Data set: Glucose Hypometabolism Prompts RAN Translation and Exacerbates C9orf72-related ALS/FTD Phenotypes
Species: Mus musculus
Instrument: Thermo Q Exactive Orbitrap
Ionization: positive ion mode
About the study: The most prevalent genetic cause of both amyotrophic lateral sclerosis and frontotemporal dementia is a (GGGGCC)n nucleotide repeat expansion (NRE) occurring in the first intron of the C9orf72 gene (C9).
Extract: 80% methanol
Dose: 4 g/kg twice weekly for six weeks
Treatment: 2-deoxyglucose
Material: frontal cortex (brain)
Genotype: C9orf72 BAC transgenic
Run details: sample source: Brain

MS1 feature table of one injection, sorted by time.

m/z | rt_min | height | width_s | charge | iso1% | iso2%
194.153 | 4.69 | 3.2e5 | 31 | - | - | -
137.045 | 4.69 | 1.6e5 | 28 | - | - | -
201.138 | 4.69 | 1.4e5 | 37 | - | - | -
162.058 | 4.69 | 4.9e4 | 15 | - | - | -
145.071 | 4.71 | 1.8e5 | 15 | - | - | -
162.075 | 4.71 | 1.1e5 | 17 | - | - | -
174.127 | 4.71 | 1.0e5 | 79 | - | - | -
134.081 | 4.71 | 6.2e4 | 17 | - | - | -
215.053 | 4.71 | 5.0e4 | 13 | - | - | -
264.158 | 4.71 | 4.0e4 | 36 | - | - | -
244.153 | 4.74 | 8.0e4 | 20 | - | - | -
158.024 | 4.74 | 3.8e4 | 9 | - | - | -
174.185 | 4.76 | 8.5e4 | 27 | - | - | -
235.150 | 4.76 | 4.0e4 | 15 | - | - | -
297.082 | 4.78 | 2.6e5 | 16 | 1 | 14 | -
266.138 | 4.78 | 3.7e4 | 24 | - | - | -
624.369 | 4.78 | 3.5e4 | 50 | - | - | -
319.064 | 4.80 | 9.0e4 | 16 | - | - | -
447.212 | 4.80 | 6.2e4 | 9 | - | - | -
273.072 | 4.82 | 4.2e5 | 15 | 1 | 11 | 7
284.163 | 4.82 | 1.0e5 | 41 | - | - | -
111.044 | 4.82 | 6.3e4 | 16 | - | - | -
206.991 | 4.82 | 4.0e4 | 153 | - | - | -
155.070 | 4.85 | 2.4e5 | 15 | 1 | 10 | -
293.169 | 4.85 | 1.4e5 | 23 | 1 | 11 | -
283.102 | 4.87 | 4.5e4 | 20 | - | - | -
257.109 | 4.87 | 4.1e4 | 13 | - | - | -
177.105 | 4.87 | 3.5e4 | 28 | - | - | -
240.101 | 4.89 | 1.7e5 | 21 | 1 | 17 | -
222.004 | 4.89 | 1.0e5 | 98 | - | - | -
297.153 | 4.89 | 8.7e4 | 20 | - | - | -
377.144 | 4.89 | 8.1e4 | 20 | - | - | -
151.061 | 4.89 | 7.0e4 | 20 | - | - | -
279.080 | 4.89 | 5.0e4 | 13 | - | - | -
199.096 | 4.89 | 3.9e4 | 21 | - | - | -
314.179 | 4.91 | 5.2e5 | 18 | 1 | 13 | -
232.169 | 4.91 | 9.7e4 | 29 | - | - | -
200.106 | 4.91 | 4.9e4 | 33 | - | - | -
319.135 | 4.93 | 7.4e4 | 17 | - | - | -
210.112 | 4.96 | 1.7e5 | 47 | 1 | 13 | -
203.154 | 4.96 | 4.3e4 | 28 | - | - | -
170.128 | 4.96 | 3.7e4 | 26 | - | - | -
335.020 | 5.00 | 3.4e4 | 8 | - | - | -
152.070 | 5.02 | 9.5e4 | 28 | - | - | -
193.133 | 5.02 | 5.2e4 | 24 | - | - | -
148.112 | 5.02 | 4.6e4 | 35 | - | - | -
135.054 | 5.02 | 3.7e4 | 34 | - | - | -
248.169 | 5.04 | 1.5e5 | 194 | - | - | -
136.050 | 5.04 | 4.8e4 | 10 | - | - | -
182.190 | 5.04 | 4.6e4 | 32 | - | - | -
164.106 | 5.06 | 2.0e5 | 21 | 1 | 13 | -
111.091 | 5.06 | 1.0e5 | 9 | - | - | -
143.117 | 5.06 | 7.5e4 | 15 | - | - | -
190.122 | 5.06 | 7.0e4 | 18 | - | - | -
170.153 | 5.06 | 5.9e4 | 17 | - | - | -
371.079 | 5.06 | 5.9e4 | 10 | - | - | -
152.081 | 5.06 | 4.2e4 | 9 | - | - | -
192.114 | 5.06 | 3.6e4 | 15 | - | - | -
372.076 | 5.08 | 2.9e5 | 13 | 1 | 13 | -
203.138 | 5.08 | 2.1e5 | 15 | - | - | -
200.164 | 5.08 | 9.9e4 | 27 | - | - | -
193.122 | 5.08 | 8.1e4 | 5 | - | - | -
415.264 | 5.08 | 6.0e4 | 14 | - | - | -
494.017 | 5.08 | 4.2e4 | 9 | - | - | -
177.138 | 5.08 | 3.7e4 | 23 | - | - | -
74.096 | 5.10 | 3.4e5 | 11 | - | - | -
130.122 | 5.10 | 1.9e5 | 12 | - | - | -
154.122 | 5.10 | 9.2e4 | 17 | - | - | -
212.113 | 5.10 | 8.6e4 | 9 | - | - | -
152.143 | 5.10 | 7.0e4 | 12 | - | - | -
186.148 | 5.10 | 6.5e4 | 13 | - | - | -
170.092 | 5.10 | 6.3e4 | 16 | - | - | -
116.143 | 5.10 | 6.2e4 | 15 | - | - | -
168.138 | 5.10 | 6.1e4 | 8 | - | - | -
170.117 | 5.10 | 5.3e4 | 26 | - | - | -
176.139 | 5.10 | 4.0e4 | 18 | - | - | -
73.027 | 5.10 | 3.7e4 | 20 | - | - | -
173.128 | 5.10 | 3.6e4 | 57 | - | - | -
202.180 | 5.10 | 3.5e4 | 12 | - | - | -
144.174 | 5.12 | 1.0e5 | 19 | - | - | -
218.211 | 5.12 | 1.0e5 | 26 | - | - | -
139.017 | 5.12 | 9.0e4 | 12 | - | - | -
390.087 | 5.12 | 8.7e4 | 13 | - | - | -
188.127 | 5.12 | 8.6e4 | 22 | - | - | -
216.195 | 5.12 | 6.9e4 | 22 | - | - | -
300.190 | 5.12 | 6.2e4 | 10 | - | - | -
684.199 | 5.12 | 5.0e4 | 20 | - | - | -
220.001 | 5.12 | 4.8e4 | 16 | - | - | -
195.148 | 5.12 | 4.6e4 | 24 | - | - | -
206.138 | 5.12 | 4.3e4 | 8 | - | - | -
206.117 | 5.12 | 4.0e4 | 11 | - | - | -
144.138 | 5.15 | 4.2e5 | 12 | - | - | -
160.133 | 5.15 | 2.9e5 | 16 | - | - | -
270.146 | 5.15 | 1.7e5 | 25 | - | - | -
124.112 | 5.15 | 1.3e5 | 15 | - | - | -
268.143 | 5.15 | 1.2e5 | 18 | - | - | -
186.112 | 5.15 | 7.3e4 | 10 | - | - | -
140.143 | 5.15 | 7.3e4 | 15 | - | - | -
184.107 | 5.15 | 4.8e4 | 8 | - | - | -
310.132 | 5.17 | 1.1e5 | 14 | - | - | -
140.070 | 5.17 | 7.9e4 | 14 | - | - | -
227.074 | 5.17 | 6.8e4 | 10 | - | - | -
304.174 | 5.17 | 5.7e4 | 15 | - | - | -
189.048 | 5.17 | 5.2e4 | 13 | - | - | -
128.081 | 5.17 | 4.9e4 | 28 | - | - | -
268.075 | 5.18 | 2.4e5 | 19 | - | - | -
542.188 | 5.18 | 1.4e5 | 16 | - | - | -
481.185 | 5.18 | 8.1e4 | 14 | - | - | -
242.112 | 5.18 | 8.0e4 | 16 | - | - | -
461.179 | 5.18 | 7.7e4 | 7 | - | - | -
840.246 | 5.18 | 6.7e4 | 13 | - | - | -
330.200 | 5.18 | 5.5e4 | 16 | - | - | -
184.111 | 5.18 | 5.5e4 | 25 | - | - | -
312.109 | 5.20 | 5.5e5 | 20 | 1 | 11 | -
294.099 | 5.20 | 5.2e5 | 23 | 1 | 13 | -
268.126 | 5.20 | 4.1e5 | 17 | - | - | -
587.147 | 5.20 | 2.0e5 | 14 | - | - | -
293.102 | 5.20 | 1.6e5 | 23 | - | - | -
311.113 | 5.20 | 1.5e5 | 20 | - | - | -
84.057 | 5.20 | 6.4e4 | 6 | - | - | -
137.070 | 5.20 | 5.8e4 | 12 | - | - | -
158.128 | 5.20 | 3.7e4 | 14 | - | - | -
565.167 | 5.22 | 2.3e5 | 14 | - | - | -
192.137 | 5.22 | 1.7e5 | 29 | - | - | -
176.037 | 5.22 | 1.1e5 | 14 | - | - | -
573.145 | 5.22 | 9.1e4 | 13 | - | - | -
178.071 | 5.22 | 8.9e4 | 18 | - | - | -
298.114 | 5.22 | 8.2e4 | 17 | - | - | -
543.184 | 5.24 | 5.3e5 | 14 | 1 | 25 | -
309.129 | 5.24 | 5.2e5 | 17 | - | - | -
234.076 | 5.24 | 3.8e5 | 19 | - | - | -
290.084 | 5.24 | 2.7e5 | 14 | - | - | -
230.139 | 5.24 | 1.0e5 | 32 | - | - | -
564.169 | 5.24 | 9.4e4 | 11 | - | - | -
250.050 | 5.24 | 8.5e4 | 16 | - | - | -
250.179 | 5.24 | 8.3e4 | 69 | - | - | -
194.084 | 5.24 | 7.5e4 | 18 | - | - | -
237.167 | 5.26 | 5.8e5 | 22 | - | - | -
162.127 | 5.26 | 1.0e5 | 21 | - | - | -
230.211 | 5.26 | 7.9e4 | 19 | - | - | -
160.169 | 5.26 | 7.4e4 | 5 | - | - | -
588.151 | 5.26 | 6.7e4 | 6 | - | - | -
249.165 | 5.26 | 5.6e4 | 11 | - | - | -
586.151 | 5.26 | 3.6e4 | 16 | - | - | -
136.111 | 5.28 | 3.1e5 | 7 | - | - | -
134.117 | 5.28 | 2.8e5 | 14 | - | - | -
268.135 | 5.28 | 2.1e5 | 18 | - | - | -
366.071 | 5.28 | 1.3e5 | 20 | - | - | -
185.021 | 5.28 | 6.0e4 | 6 | - | - | -
190.107 | 5.28 | 5.8e4 | 5 | - | - | -
271.110 | 5.30 | 4.9e5 | 18 | - | - | -
161.066 | 5.30 | 1.3e5 | 12 | - | - | -
633.166 | 5.30 | 1.3e5 | 16 | 1 | 24 | -
169.069 | 5.30 | 9.1e4 | 11 | - | - | -
187.122 | 5.30 | 8.5e4 | 20 | - | - | -
514.191 | 5.30 | 6.8e4 | 22 | - | - | -
73.028 | 5.30 | 6.8e4 | 16 | - | - | -
566.168 | 5.30 | 6.6e4 | 14 | - | - | -
252.158 | 5.30 | 5.6e4 | 35 | - | - | -
208.169 | 5.30 | 4.7e4 | 7 | - | - | -
71.012 | 5.30 | 4.1e4 | 8 | - | - | -
183.048 | 5.32 | 5.5e5 | 13 | - | - | -
112.086 | 5.32 | 2.4e5 | 32 | - | - | -
407.097 | 5.32 | 2.0e5 | 24 | - | - | -
136.055 | 5.32 | 1.9e5 | 16 | - | - | -
268.053 | 5.32 | 1.3e5 | 6 | - | - | -
127.086 | 5.32 | 9.1e4 | 6 | - | - | -
145.133 | 5.32 | 6.5e4 | 24 | - | - | -
286.105 | 5.32 | 5.9e4 | 10 | - | - | -
207.158 | 5.32 | 5.5e4 | 11 | - | - | -
176.106 | 5.32 | 5.4e4 | 20 | - | - | -
136.052 | 5.32 | 5.4e4 | 10 | - | - | -
132.076 | 5.32 | 5.3e4 | 20 | - | - | -
223.107 | 5.32 | 3.8e4 | 15 | - | - | -
114.066 | 5.34 | 5.2e5 | 8 | - | - | -
210.087 | 5.34 | 1.7e5 | 21 | - | - | -
160.061 | 5.34 | 1.4e5 | 25 | - | - | -
213.123 | 5.34 | 6.3e4 | 112 | - | - | -
164.091 | 5.34 | 6.3e4 | 8 | - | - | -
387.068 | 5.34 | 3.4e4 | 8 | - | - | -
147.087 | 5.36 | 1.4e5 | 12 | - | - | -
388.052 | 5.36 | 6.7e4 | 22 | - | - | -
199.022 | 5.36 | 5.6e4 | 11 | - | - | -
245.149 | 5.36 | 4.6e4 | 6 | - | - | -
142.159 | 5.36 | 4.4e4 | 28 | - | - | -
448.073 | 5.38 | 9.6e4 | 23 | - | - | -
112.050 | 5.38 | 9.3e4 | 13 | - | - | -
316.160 | 5.38 | 7.3e4 | 9 | - | - | -
371.079 | 5.38 | 5.1e4 | 12 | - | - | -
304.174 | 5.38 | 4.5e4 | 17 | - | - | -
383.227 | 5.38 | 4.3e4 | 7 | - | - | -
204.195 | 5.38 | 3.7e4 | 12 | - | - | -
347.148 | 5.40 | 3.2e5 | 10 | 1 | 11 | -
128.953 | 5.40 | 3.1e5 | 59 | - | - | -
225.095 | 5.40 | 1.8e5 | 11 | - | - | -
258.108 | 5.40 | 1.2e5 | 9 | - | - | -
150.054 | 5.40 | 8.7e4 | 28 | - | - | -
261.167 | 5.40 | 8.1e4 | 10 | - | - | -
127.086 | 5.40 | 6.8e4 | 10 | - | - | -
203.113 | 5.40 | 5.8e4 | 6 | - | - | -
400.242 | 5.40 | 4.1e4 | 16 | - | - | -
228.195 | 5.40 | 4.0e4 | 16 | - | - | -
119.035 | 5.42 | 1.1e5 | 24 | - | - | -
172.115 | 5.42 | 8.1e4 | 69 | - | - | -
301.138 | 5.42 | 6.0e4 | 6 | - | - | -
157.097 | 5.42 | 5.7e4 | 27 | - | - | -
494.017 | 5.42 | 5.2e4 | 9 | - | - | -
170.153 | 5.42 | 3.4e4 | 21 | - | - | -
126.102 | 5.42 | 3.3e4 | 36 | - | - | -
266.195 | 5.44 | 2.0e5 | 16 | - | - | -
124.039 | 5.44 | 7.0e4 | 278 | - | - | -
179.063 | 5.44 | 6.7e4 | 82 | - | - | -
146.018 | 5.44 | 5.0e4 | 66 | - | - | -
134.096 | 5.44 | 4.5e4 | 28 | - | - | -
117.138 | 5.44 | 4.5e4 | 11 | - | - | -
191.048 | 5.44 | 4.0e4 | 11 | - | - | -
184.107 | 5.44 | 3.9e4 | 10 | - | - | -
239.009 | 5.44 | 3.4e4 | 10 | - | - | -
136.056 | 5.47 | 3.7e5 | 11 | - | - | -
74.096 | 5.47 | 3.6e5 | 27 | - | - | -
136.057 | 5.47 | 3.1e5 | 9 | - | - | -
136.066 | 5.47 | 2.5e5 | 15 | - | - | -
276.179 | 5.47 | 1.6e5 | 14 | - | - | -
166.097 | 5.47 | 1.3e5 | 88 | - | - | -
144.927 | 5.47 | 7.6e4 | 30 | - | - | -
158.043 | 5.47 | 4.4e4 | 10 | - | - | -
239.138 | 5.47 | 3.9e4 | 9 | - | - | -
381.161 | 5.49 | 1.6e5 | 8 | - | - | -
166.086 | 5.49 | 1.2e5 | 25 | - | - | -
168.945 | 5.49 | 3.7e4 | 14 | - | - | -
371.166 | 5.49 | 3.6e4 | 9 | - | - | -
136.070 | 5.51 | 4.6e4 | 12 | - | - | -
163.086 | 5.51 | 3.7e4 | 14 | - | - | -
141.102 | 5.51 | 3.6e4 | 19 | - | - | -
249.120 | 5.53 | 3.9e5 | 9 | 1 | 9 | -
196.096 | 5.53 | 3.7e5 | 15 | 1 | 13 | -
253.127 | 5.53 | 2.9e5 | 14 | 1 | 12 | -
137.070 | 5.53 | 6.7e4 | 40 | - | - | -
176.139 | 5.53 | 4.1e4 | 15 | - | - | -
109.076 | 5.53 | 3.8e4 | 29 | - | - | -
275.109 | 5.55 | 2.0e5 | 11 | 1 | 11 | -
311.180 | 5.55 | 5.3e4 | 10 | - | - | -
258.148 | 5.55 | 4.7e4 | 27 | - | - | -
274.164 | 5.55 | 4.6e4 | 15 | - | - | -
186.091 | 5.57 | 1.6e5 | 21 | - | - | -
179.117 | 5.57 | 5.7e4 | 25 | - | - | -
186.148 | 5.57 | 5.3e4 | 45 | - | - | -
154.097 | 5.57 | 3.7e4 | 16 | - | - | -
114.061 | 5.59 | 4.5e5 | 8 | - | - | -
129.102 | 5.59 | 8.5e4 | 38 | - | - | -
211.126 | 5.59 | 3.4e4 | 12 | - | - | -
104.992 | 5.61 | 6.9e4 | 56 | - | - | -
170.117 | 5.61 | 5.1e4 | 22 | - | - | -
133.105 | 5.61 | 4.3e4 | 19 | - | - | -
186.123 | 5.64 | 1.2e5 | 132 | - | - | -
254.174 | 5.64 | 9.3e4 | 41 | - | - | -
122.547 | 5.64 | 9.3e4 | 9 | - | - | -
158.030 | 5.64 | 8.2e4 | 10 | - | - | -
87.044 | 5.64 | 7.4e4 | 18 | - | - | -
227.139 | 5.64 | 6.7e4 | 13 | - | - | -
147.114 | 5.64 | 5.5e4 | 12 | - | - | -
173.116 | 5.64 | 4.6e4 | 19 | - | - | -
170.096 | 5.66 | 4.1e5 | 21 | 1 | 12 | -
155.092 | 5.66 | 3.0e5 | 13 | - | - | -
210.133 | 5.66 | 2.1e5 | 17 | - | - | -
199.122 | 5.66 | 1.2e5 | 30 | - | - | -
289.046 | 5.66 | 7.5e4 | 12 | - | - | -
262.981 | 5.66 | 5.1e4 | 26 | - | - | -
198.168 | 5.66 | 5.0e4 | 46 | - | - | -
189.138 | 5.66 | 4.0e4 | 30 | - | - | -
271.091 | 5.66 | 3.5e4 | 13 | - | - | -
249.106 | 5.68 | 5.1e5 | 10 | 1 | 7 | -
177.074 | 5.68 | 2.9e5 | 14 | 1 | 9 | -
222.004 | 5.68 | 1.3e5 | 35 | - | - | -
253.060 | 5.68 | 7.3e4 | 13 | - | - | -
294.036 | 5.68 | 4.6e4 | 12 | - | - | -
152.022 | 5.70 | 2.7e5 | 14 | - | - | -
148.042 | 5.70 | 1.4e5 | 12 | - | - | -
86.071 | 5.70 | 1.3e5 | 14 | - | - | -
146.111 | 5.70 | 8.3e4 | 10 | - | - | -
219.012 | 5.70 | 5.2e4 | 10 | - | - | -
203.138 | 5.70 | 4.6e4 | 17 | - | - | -
291.044 | 5.70 | 3.9e4 | 10 | - | - | -
157.169 | 5.70 | 3.8e4 | 22 | - | - | -
120.065 | 5.70 | 3.7e4 | 9 | - | - | -
217.014 | 5.72 | 8.7e4 | 16 | - | - | -
243.144 | 5.72 | 7.9e4 | 10 | - | - | -
233.149 | 5.72 | 5.7e4 | 22 | - | - | -
150.091 | 5.74 | 5.7e5 | 19 | - | - | -
166.072 | 5.74 | 3.1e5 | 18 | 1 | 8 | -
175.143 | 5.74 | 1.5e5 | 14 | - | - | -
163.123 | 5.74 | 1.0e5 | 27 | - | - | -
114.075 | 5.74 | 8.2e4 | 14 | - | - | -
279.130 | 5.74 | 8.2e4 | 14 | - | - | -
610.182 | 5.74 | 6.2e4 | 33 | - | - | -
114.050 | 5.74 | 4.6e4 | 13 | - | - | -
220.001 | 5.77 | 8.0e4 | 13 | - | - | -
248.163 | 5.77 | 5.8e4 | 45 | - | - | -
196.003 | 5.77 | 3.4e4 | 37 | - | - | -
283.074 | 5.79 | 6.9e4 | 14 | - | - | -
217.106 | 5.79 | 3.8e4 | 21 | - | - | -
159.091 | 5.79 | 3.5e4 | 19 | - | - | -
176.037 | 5.81 | 1.3e5 | 15 | - | - | -
179.994 | 5.81 | 3.6e4 | 10 | - | - | -
188.106 | 5.83 | 4.5e4 | 21 | - | - | -
208.096 | 5.85 | 6.6e4 | 13 | - | - | -
366.151 | 5.87 | 1.2e5 | 9 | - | - | -
200.106 | 5.87 | 6.7e4 | 23 | - | - | -
381.162 | 5.87 | 3.4e4 | 6 | - | - | -
325.153 | 5.89 | 8.7e4 | 10 | - | - | -
153.138 | 5.89 | 6.1e4 | 23 | - | - | -
181.133 | 5.89 | 3.5e4 | 26 | - | - | -
169.097 | 5.92 | 2.0e5 | 14 | 1 | 9 | -
186.098 | 5.92 | 1.5e5 | 11 | - | - | -
126.091 | 5.92 | 1.1e5 | 29 | - | - | -
134.081 | 5.92 | 7.8e4 | 13 | - | - | -
323.137 | 5.92 | 5.3e4 | 8 | - | - | -
308.196 | 5.92 | 4.6e4 | 17 | - | - | -
311.145 | 5.92 | 4.5e4 | 11 | - | - | -
215.117 | 5.92 | 3.5e4 | 37 | - | - | -
253.092 | 5.92 | 3.3e4 | 6 | - | - | -
143.081 | 5.94 | 2.4e5 | 14 | - | - | -
148.112 | 5.94 | 1.5e5 | 23 | 1 | 14 | -
172.096 | 5.94 | 3.6e4 | 31 | - | - | -
189.123 | 5.96 | 2.5e5 | 20 | - | - | -
289.039 | 5.96 | 2.3e5 | 19 | 1 | 11 | -
421.057 | 5.96 | 2.1e5 | 13 | 1 | 17 | 18
384.070 | 5.96 | 9.3e4 | 18 | - | - | -
275.074 | 5.96 | 8.9e4 | 9 | - | - | -
479.190 | 5.96 | 8.2e4 | 11 | - | - | -
226.081 | 5.96 | 7.1e4 | 10 | - | - | -
270.108 | 5.96 | 5.8e4 | 18 | - | - | -
156.076 | 5.96 | 3.6e4 | 30 | - | - | -
443.039 | 5.98 | 3.7e5 | 10 | 1 | 14 | 16
148.096 | 5.98 | 2.4e5 | 17 | - | - | -
216.170 | 5.98 | 1.6e5 | 11 | - | - | -
138.054 | 5.98 | 1.6e5 | 15 | - | - | -
268.131 | 5.98 | 1.4e5 | 10 | - | - | -
208.093 | 5.98 | 1.4e5 | 11 | - | - | -
172.169 | 5.98 | 9.9e4 | 56 | - | - | -
270.147 | 5.98 | 8.9e4 | 14 | - | - | -
371.031 | 5.98 | 7.4e4 | 9 | - | - | -
148.061 | 5.98 | 5.6e4 | 18 | - | - | -
232.061 | 5.98 | 5.5e4 | 8 | - | - | -
190.179 | 5.98 | 4.9e4 | 22 | - | - | -
325.016 | 5.98 | 4.3e4 | 18 | - | - | -
242.151 | 5.98 | 3.4e4 | 14 | - | - | -
250.050 | 6.00 | 2.1e5 | 11 | - | - | -
213.070 | 6.00 | 1.2e5 | 11 | - | - | -
113.034 | 6.00 | 6.5e4 | 13 | - | - | -
155.053 | 6.00 | 4.9e4 | 19 | - | - | -
255.133 | 6.00 | 4.5e4 | 13 | - | - | -
245.076 | 6.00 | 4.5e4 | 13 | - | - | -
362.206 | 6.00 | 3.9e4 | 19 | - | - | -
160.096 | 6.00 | 3.7e4 | 25 | - | - | -
285.127 | 6.00 | 3.5e4 | 9 | - | - | -
210.079 | 6.02 | 8.5e4 | 11 | - | - | -
343.143 | 6.02 | 7.6e4 | 14 | - | - | -
533.108 | 6.02 | 5.8e4 | 11 | - | - | -
118.097 | 6.02 | 4.9e4 | 13 | - | - | -
771.160 | 6.02 | 4.8e4 | 10 | - | - | -
175.118 | 6.02 | 4.3e4 | 14 | - | - | -
283.100 | 6.02 | 4.0e4 | 9 | - | - | -
305.013 | 6.02 | 3.9e4 | 19 | - | - | -
367.090 | 6.02 | 3.8e4 | 6 | - | - | -
207.116 | 6.02 | 3.6e4 | 13 | - | - | -
134.117 | 6.04 | 7.0e4 | 11 | - | - | -
190.107 | 6.04 | 6.3e4 | 19 | - | - | -
215.124 | 6.04 | 3.7e4 | 10 | - | - | -
247.110 | 6.06 | 4.0e5 | 14 | 1 | 13 | -
167.125 | 6.06 | 1.4e5 | 39 | - | - | -
174.112 | 6.06 | 8.0e4 | 20 | - | - | -
382.120 | 6.06 | 6.7e4 | 11 | - | - | -
357.212 | 6.06 | 5.7e4 | 18 | - | - | -
176.128 | 6.06 | 5.1e4 | 21 | - | - | -
156.101 | 6.06 | 4.0e4 | 27 | - | - | -
147.076 | 6.06 | 3.5e4 | 20 | - | - | -
307.017 | 6.08 | 4.6e5 | 10 | 1 | 8 | 13
327.114 | 6.08 | 4.2e5 | 11 | 1 | 11 | 11
255.080 | 6.08 | 2.6e5 | 10 | - | - | -
252.035 | 6.08 | 2.1e5 | 13 | - | - | -
215.069 | 6.08 | 1.4e5 | 9 | - | - | -
298.113 | 6.08 | 1.3e5 | 10 | - | - | -
493.279 | 6.08 | 8.0e4 | 29 | - | - | -
189.073 | 6.08 | 7.2e4 | 11 | - | - | -
368.136 | 6.08 | 6.3e4 | 11 | - | - | -
315.101 | 6.08 | 5.6e4 | 9 | - | - | -
212.148 | 6.08 | 4.6e4 | 26 | - | - | -
154.122 | 6.08 | 4.6e4 | 31 | - | - | -
212.084 | 6.08 | 4.3e4 | 24 | - | - | -
238.143 | 6.08 | 3.5e4 | 28 | - | - | -
138.042 | 6.11 | 4.9e5 | 5 | - | - | -
251.051 | 6.11 | 2.4e5 | 11 | - | - | -
404.141 | 6.11 | 9.7e4 | 10 | - | - | -
132.065 | 6.11 | 9.2e4 | 14 | - | - | -
142.086 | 6.11 | 6.0e4 | 35 | - | - | -
204.122 | 6.11 | 4.8e4 | 24 | - | - | -
239.138 | 6.11 | 4.7e4 | 33 | - | - | -
293.120 | 6.11 | 4.7e4 | 5 | - | - | -
199.079 | 6.11 | 4.3e4 | 11 | - | - | -
